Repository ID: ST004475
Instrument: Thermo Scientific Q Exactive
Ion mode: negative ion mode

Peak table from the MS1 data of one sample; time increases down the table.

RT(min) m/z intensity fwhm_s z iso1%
1.84 177.845 3.6e4 19 - -
1.85 87.973 7.8e4 12 - -
1.85 197.973 6.0e4 12 - -
1.85 118.001 3.5e4 9 - -
1.85 403.264 3.1e4 11 - -
1.85 125.946 3.0e4 9 - -
1.86 215.051 7.5e4 11 - -
1.86 181.135 5.5e4 11 - -
1.86 116.004 5.2e4 11 - -
1.86 175.965 3.5e4 17 - -
1.87 144.970 5.5e4 9 - -
1.88 186.103 3.1e5 19 - -
1.88 160.935 3.0e5 20 - -
1.88 142.973 1.7e5 11 - -
1.88 140.976 1.7e5 10 - -
1.88 459.327 1.3e5 11 1 38
1.88 159.939 8.9e4 14 - -
1.88 123.949 3.3e4 8 - -
1.89 116.929 2.8e5 21 - -
1.89 299.202 1.7e5 4 - -
1.89 301.217 1.2e5 6 - -
1.89 118.918 1.1e5 4 - -
1.89 200.961 9.2e4 12 - -
1.89 218.031 5.0e4 5 - -
1.90 140.994 3.5e5 3 - -
1.90 297.153 2.6e5 9 1 15
1.90 176.961 2.3e5 33 - -
1.90 126.905 2.2e5 27 - -
1.90 281.249 1.8e5 4 1 20
1.90 399.179 1.8e5 2 - -
1.90 139.998 1.7e5 3 - -
1.90 173.968 1.4e5 35 - -
1.90 415.174 1.2e5 2 - -
1.90 142.991 1.2e5 3 - -
1.90 397.164 1.1e5 2 - -
1.90 411.179 9.7e4 2 - -
1.90 473.216 9.2e4 2 - -
1.90 457.221 8.4e4 2 - -
1.90 236.096 8.0e4 4 - -
1.90 94.965 6.7e4 11 - -
1.90 339.200 6.5e4 13 - -
1.90 369.132 6.1e4 2 - -
1.90 208.991 5.8e4 39 - -
1.90 295.264 4.6e4 2 - -
1.90 207.994 4.5e4 39 - -
1.90 161.936 4.0e4 12 - -
1.90 142.925 3.8e4 11 - -
1.90 173.004 3.2e4 22 - -
1.90 269.248 3.2e4 11 - -
1.91 582.377 3.4e5 3 1 29
1.91 558.333 3.3e5 3 1 22
1.91 347.153 3.1e5 2 - -
1.91 221.155 2.9e5 2 - -
1.91 271.228 2.8e5 2 - -
1.91 297.243 2.6e5 2 - -
1.91 243.009 2.5e5 2 - -
1.91 602.346 2.5e5 3 1 34
1.91 273.134 2.5e5 3 - -
1.91 205.035 2.3e5 2 - -
1.91 578.301 2.3e5 3 1 28
1.91 329.191 2.3e5 2 - -
1.91 265.075 2.3e5 2 - -
1.91 213.150 2.1e5 3 - -
1.91 241.073 2.1e5 3 - -
1.91 269.212 2.0e5 3 - -
1.91 341.137 2.0e5 2 - -
1.91 480.309 1.9e5 2 - -
1.91 430.390 1.8e5 2 - -
1.91 317.160 1.7e5 3 - -
1.91 357.169 1.7e5 2 - -
1.91 242.122 1.7e5 2 - -
1.91 123.057 1.6e5 3 - -
1.91 105.017 1.5e5 4 - -
1.91 129.019 1.5e5 4 - -
1.91 578.346 1.5e5 2 - -
1.91 355.153 1.5e5 2 - -
1.91 840.574 1.4e5 3 1 47
1.91 331.176 1.4e5 3 - -
1.91 255.197 1.4e5 2 - -
1.91 365.246 1.3e5 3 - -
1.91 442.144 1.3e5 2 - -
1.91 452.278 1.2e5 2 - -
1.91 816.530 1.2e5 3 1 51
1.91 333.092 1.2e5 2 - -
1.91 269.139 1.1e5 2 - -
1.91 333.155 1.1e5 3 - -
1.91 253.145 1.1e5 2 - -
1.91 351.166 1.1e5 2 - -
1.91 353.137 1.1e5 2 - -
1.91 188.035 1.1e5 3 - -
1.91 391.198 1.1e5 2 - -
1.91 315.145 1.1e5 4 - -
1.91 236.033 1.0e5 2 - -
1.91 347.171 1.0e5 3 - -
1.91 413.195 9.8e4 2 - -
1.91 333.192 9.7e4 2 - -
1.91 375.202 9.3e4 3 - -
1.91 365.182 8.9e4 2 - -
1.91 599.319 8.8e4 3 - -
1.91 381.192 8.7e4 2 - -
1.91 192.049 8.7e4 2 - -
1.91 289.129 8.5e4 2 - -
1.91 184.098 8.4e4 5 - -
1.91 257.140 8.4e4 3 - -
1.91 405.213 8.3e4 2 - -
1.91 301.166 8.2e4 2 - -
1.91 287.150 8.1e4 2 - -
1.91 619.288 8.1e4 2 - -
1.91 303.145 7.7e4 4 - -
1.91 382.301 7.7e4 2 - -
1.91 196.011 7.6e4 3 - -
1.91 580.362 7.4e4 3 - -
1.91 315.181 7.2e4 2 - -
1.91 275.114 7.0e4 3 - -
1.91 285.207 6.8e4 2 - -
1.91 271.119 6.8e4 3 - -
1.91 191.020 6.7e4 3 - -
1.91 512.269 6.7e4 2 - -
1.91 389.218 6.5e4 2 - -
1.91 239.129 6.1e4 3 - -
1.91 469.221 6.0e4 3 - -
1.91 137.072 6.0e4 4 - -
1.91 427.174 6.0e4 2 - -
1.91 104.021 6.0e4 4 - -
1.91 329.160 5.8e4 2 - -
1.91 361.187 5.7e4 3 - -
1.91 227.129 5.6e4 4 - -
1.91 345.192 5.5e4 2 - -
1.91 227.165 5.3e4 6 - -
1.91 816.574 5.2e4 3 - -
1.91 187.134 5.0e4 5 - -
1.91 345.155 4.6e4 3 - -
1.91 241.217 4.4e4 4 - -
1.91 792.531 4.2e4 3 - -
1.91 393.278 4.0e4 3 - -
1.91 139.076 3.3e4 25 - -
1.92 95.025 2.8e5 3 - -
1.92 259.119 2.6e5 3 - -
1.92 356.104 1.7e5 2 - -
1.92 215.092 1.7e5 4 - -
1.92 187.097 1.7e5 4 - -
1.92 319.176 1.6e5 5 - -
1.92 339.145 1.6e5 2 - -
1.92 554.302 1.1e5 3 - -
1.92 163.076 1.1e5 4 - -
1.92 172.098 1.0e5 21 - -
1.92 229.108 9.6e4 2 - -
1.92 201.113 8.7e4 4 - -
1.92 307.140 8.6e4 2 - -
1.92 147.066 8.3e4 4 - -
1.92 277.129 7.9e4 11 - -
1.92 243.124 7.3e4 4 - -
1.92 231.087 7.1e4 2 - -
1.92 264.008 6.7e4 2 - -
1.92 335.171 6.1e4 4 - -
1.92 217.108 6.0e4 3 - -
1.92 556.317 5.8e4 3 - -
1.92 412.246 5.8e4 2 - -
1.92 245.103 5.3e4 4 - -
1.92 321.155 4.7e4 3 - -
1.92 165.056 4.3e4 8 - -
1.92 179.035 4.0e4 5 - -
1.92 199.061 3.0e4 10 - -
1.93 166.835 2.1e5 4 - -
1.93 98.967 2.0e5 10 - -
1.93 164.838 1.6e5 13 - -
1.93 168.832 7.8e4 12 - -
1.93 167.834 7.0e4 14 - -
1.93 136.877 3.2e4 3 - -
1.94 166.835 1.5e5 14 - -
1.94 305.160 1.4e5 7 - -
1.94 173.829 5.1e4 11 - -
1.94 79.957 4.0e4 6 - -
1.95 141.071 1.4e5 9 - -
1.95 122.037 7.5e4 4 - -
1.95 229.062 3.8e4 2 - -
1.95 166.027 3.3e4 4 - -
1.96 185.072 6.6e4 4 - -
1.96 174.861 4.4e4 17 - -
1.96 120.987 3.0e4 7 - -
1.98 276.978 3.1e4 11 - -
1.99 155.866 1.3e5 12 - -
1.99 143.021 1.1e5 15 - -
1.99 180.859 7.4e4 14 - -
1.99 177.860 4.7e4 15 - -
2.00 153.869 1.9e5 13 - -
2.00 140.964 1.4e5 6 - -
2.00 150.887 5.6e4 9 - -
2.00 178.859 4.7e4 14 - -
2.00 199.964 3.5e4 15 - -
2.00 162.020 3.1e4 27 - -
2.01 158.909 4.8e4 9 - -
2.01 223.020 4.7e4 12 - -
2.01 175.965 3.6e4 4 - -
2.02 209.949 7.9e4 6 - -
2.03 201.025 3.6e5 22 1 7
2.03 166.836 9.7e4 11 - -
2.03 119.017 7.1e4 23 - -
2.03 194.906 4.2e4 16 - -
2.03 161.842 3.6e4 15 - -
